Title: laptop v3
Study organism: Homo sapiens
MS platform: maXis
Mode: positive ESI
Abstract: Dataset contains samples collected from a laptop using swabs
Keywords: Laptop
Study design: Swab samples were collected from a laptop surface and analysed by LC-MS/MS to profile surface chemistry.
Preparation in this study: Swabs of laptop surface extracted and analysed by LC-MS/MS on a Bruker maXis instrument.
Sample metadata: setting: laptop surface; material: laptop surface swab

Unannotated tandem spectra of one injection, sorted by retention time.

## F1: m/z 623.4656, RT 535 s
1. 211.0953 (100)
2. 623.4678 (97)
3. 395.3690 (43)
4. 212.0961 (14)
5. 173.1365 (13)
6. 619.4260 (13)
7. 123.1198 (11)
8. 396.3699 (11)
9. 619.8962 (10)
10. 213.0998 (10)

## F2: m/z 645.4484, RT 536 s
1. 645.4576 (100)
2. 233.0743 (29)
3. 643.4525 (11)
4. 129.9917 (10)
5. 145.1100 (10)
6. 433.1513 (10)
7. 331.1603 (9)
8. 197.9736 (9)
9. 305.1657 (8)
10. 389.2331 (8)

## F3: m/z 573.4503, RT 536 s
1. 261.1470 (100)
2. 573.4445 (58)
3. 262.1462 (23)
4. 411.3581 (22)
5. 412.3752 (20)
6. 142.0813 (14)
7. 571.4413 (14)
8. 365.1529 (13)
9. 197.9826 (12)
10. 192.8732 (12)

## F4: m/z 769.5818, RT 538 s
1. 226.9510 (100)
2. 769.5706 (54)
3. 485.2897 (39)
4. 158.9615 (31)
5. 362.9255 (28)
6. 487.3134 (22)
7. 767.5948 (22)
8. 430.9036 (22)
9. 430.9336 (19)
10. 129.9871 (18)

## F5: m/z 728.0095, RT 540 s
1. 728.0071 (100)
2. 685.4329 (37)
3. 726.4913 (24)
4. 226.9456 (13)
5. 708.5722 (12)
6. 725.5264 (11)
7. 662.4727 (10)
8. 687.4424 (10)
9. 724.5303 (10)
10. 265.9618 (9)

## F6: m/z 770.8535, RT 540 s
1. 226.9518 (100)
2. 430.9142 (65)
3. 362.9250 (47)
4. 227.9541 (44)
5. 768.5471 (39)
6. 158.9630 (36)
7. 767.5953 (26)
8. 487.2998 (21)
9. 294.9524 (18)
10. 498.8929 (17)

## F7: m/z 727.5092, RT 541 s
1. 727.5097 (100)
2. 685.4387 (6)
3. 725.5067 (6)
4. 417.2221 (5)
5. 724.5434 (4)
6. 659.4708 (4)
7. 723.5659 (4)
8. 660.4567 (4)
9. 698.4850 (4)
10. 724.0037 (3)

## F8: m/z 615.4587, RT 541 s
1. 317.1701 (100)
2. 318.1775 (68)
3. 615.4537 (51)
4. 613.4747 (27)
5. 319.1759 (20)
6. 211.1033 (20)
7. 348.2497 (19)
8. 158.9575 (18)
9. 359.2126 (17)
10. 226.9554 (16)

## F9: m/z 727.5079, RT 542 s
1. 727.5071 (100)
2. 685.4257 (7)
3. 573.4532 (4)
4. 226.9525 (3)
5. 686.4524 (3)
6. 419.7808 (3)
7. 659.4780 (3)
8. 724.7885 (3)
9. 265.9631 (3)
10. 725.5007 (3)

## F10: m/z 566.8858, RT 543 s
1. 226.9513 (100)
2. 158.9642 (64)
3. 563.4214 (37)
4. 362.9285 (19)
5. 564.4350 (19)
6. 90.9806 (10)
7. 197.9715 (10)
8. 498.2103 (9)
9. 275.8571 (9)
10. 430.9319 (9)

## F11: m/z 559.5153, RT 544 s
1. 559.5142 (100)
2. 234.1179 (18)
3. 557.4373 (13)
4. 114.9392 (12)
5. 272.3015 (12)
6. 263.1682 (11)
7. 398.7741 (10)
8. 241.0834 (10)
9. 359.3621 (10)
10. 455.7926 (10)

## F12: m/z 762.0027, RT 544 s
1. 728.0074 (100)
2. 727.5060 (100)
3. 728.5190 (72)
4. 759.5574 (37)
5. 758.5725 (27)
6. 729.0092 (26)
7. 129.9956 (25)
8. 265.9611 (22)
9. 729.5176 (20)
10. 691.5153 (16)

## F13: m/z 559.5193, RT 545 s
1. 559.5131 (100)
2. 518.6506 (12)
3. 509.8437 (11)
4. 200.9566 (11)
5. 292.2438 (10)
6. 158.9634 (9)
7. 303.1956 (9)
8. 478.9015 (9)
9. 148.9751 (8)
10. 410.4172 (8)

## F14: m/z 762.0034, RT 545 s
1. 727.5067 (100)
2. 728.0064 (98)
3. 759.5720 (39)
4. 226.9516 (36)
5. 758.5710 (25)
6. 728.5120 (24)
7. 158.9648 (23)
8. 729.0099 (18)
9. 757.5743 (12)
10. 365.1343 (12)

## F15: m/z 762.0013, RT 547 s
1. 728.0067 (100)
2. 727.5057 (90)
3. 728.5142 (83)
4. 759.5554 (72)
5. 226.9526 (36)
6. 729.0178 (31)
7. 216.9255 (16)
8. 758.5486 (13)
9. 727.6437 (13)
10. 515.3857 (12)

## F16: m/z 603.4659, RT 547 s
1. 347.2206 (100)
2. 129.9870 (40)
3. 348.2194 (31)
4. 158.9594 (27)
5. 226.9506 (22)
6. 265.9556 (21)
7. 601.4607 (18)
8. 341.2706 (16)
9. 537.5411 (16)
10. 345.2016 (16)

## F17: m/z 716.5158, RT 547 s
1. 713.5438 (100)
2. 226.9537 (61)
3. 713.5012 (35)
4. 115.1117 (35)
5. 173.1541 (34)
6. 233.1767 (34)
7. 716.5148 (33)
8. 714.5296 (31)
9. 401.2256 (31)
10. 255.0600 (29)

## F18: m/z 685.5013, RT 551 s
1. 401.2299 (100)
2. 685.4984 (34)
3. 402.2327 (20)
4. 403.2418 (10)
5. 377.2288 (9)
6. 158.9651 (8)
7. 343.7253 (6)
8. 223.1458 (6)
9. 273.3422 (5)
10. 329.2518 (5)

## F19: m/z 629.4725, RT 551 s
1. 317.1707 (100)
2. 627.4667 (27)
3. 158.9640 (24)
4. 629.4750 (22)
5. 626.5125 (21)
6. 375.2338 (18)
7. 273.1713 (16)
8. 347.2200 (15)
9. 319.1765 (15)
10. 277.1262 (15)

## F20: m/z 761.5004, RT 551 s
1. 728.5067 (100)
2. 727.5100 (99)
3. 728.0079 (60)
4. 226.9499 (45)
5. 759.5521 (42)
6. 759.6086 (31)
7. 692.5684 (29)
8. 158.9647 (28)
9. 362.9478 (27)
10. 757.5592 (26)

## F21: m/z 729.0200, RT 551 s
1. 727.5053 (100)
2. 729.0107 (17)
3. 686.4427 (4)
4. 725.5333 (3)

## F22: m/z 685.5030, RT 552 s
1. 401.2307 (100)
2. 685.5046 (30)
3. 402.2346 (30)
4. 129.9886 (20)
5. 158.9595 (7)
6. 319.1473 (6)
7. 683.1578 (6)
8. 215.1179 (5)
9. 385.2406 (5)
10. 263.1617 (5)

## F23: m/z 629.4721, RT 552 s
1. 317.1722 (100)
2. 629.4702 (67)
3. 318.1756 (23)
4. 627.4712 (22)
5. 147.0037 (15)
6. 226.9476 (15)
7. 135.9341 (14)
8. 626.9414 (14)
9. 90.9764 (14)
10. 158.9601 (13)

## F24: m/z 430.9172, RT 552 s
1. 226.9519 (100)
2. 158.9640 (85)
3. 273.2143 (15)
4. 265.9660 (14)
5. 159.9653 (14)
6. 311.2929 (13)
7. 118.1312 (13)
8. 250.0042 (12)
9. 185.8896 (12)
10. 365.1109 (12)

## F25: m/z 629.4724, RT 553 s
1. 317.1735 (100)
2. 318.1740 (20)
3. 347.2211 (17)
4. 629.4658 (15)
5. 348.2196 (14)
6. 151.1139 (11)
7. 373.2261 (10)
8. 627.4527 (10)
9. 271.7732 (10)
10. 155.0677 (10)

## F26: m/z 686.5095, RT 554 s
1. 401.2267 (100)
2. 402.2343 (60)
3. 403.2389 (15)
4. 399.2173 (15)
5. 357.1674 (14)
6. 377.2286 (10)
7. 431.2776 (10)
8. 226.9544 (10)
9. 507.3728 (9)
10. 427.2446 (9)

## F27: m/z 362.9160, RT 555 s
1. 158.9640 (100)
2. 226.9520 (49)
3. 346.0673 (33)
4. 361.0746 (27)
5. 94.9373 (27)
6. 120.8875 (27)
7. 105.0721 (25)
8. 361.2003 (25)
9. 317.2471 (25)
10. 260.1479 (24)

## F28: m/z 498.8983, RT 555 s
1. 226.9497 (100)
2. 158.9656 (42)
3. 282.0411 (12)
4. 463.7363 (12)
5. 206.1030 (12)
6. 178.7956 (11)
7. 255.9632 (11)
8. 137.8747 (10)
9. 226.9801 (10)
10. 252.8755 (9)

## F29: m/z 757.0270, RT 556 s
1. 757.0249 (100)
2. 226.9524 (47)
3. 265.9598 (26)
4. 304.9891 (18)
5. 754.8879 (17)
6. 138.8409 (17)
7. 313.1942 (16)
8. 481.3425 (16)
9. 712.3776 (16)
10. 237.1875 (16)

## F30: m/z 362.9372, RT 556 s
1. 158.9652 (100)
2. 226.9524 (37)
3. 192.1146 (20)
4. 219.0707 (20)
5. 190.9038 (19)
6. 243.0992 (19)
7. 296.9990 (17)
8. 361.2838 (17)
9. 158.1638 (17)
10. 161.0252 (16)
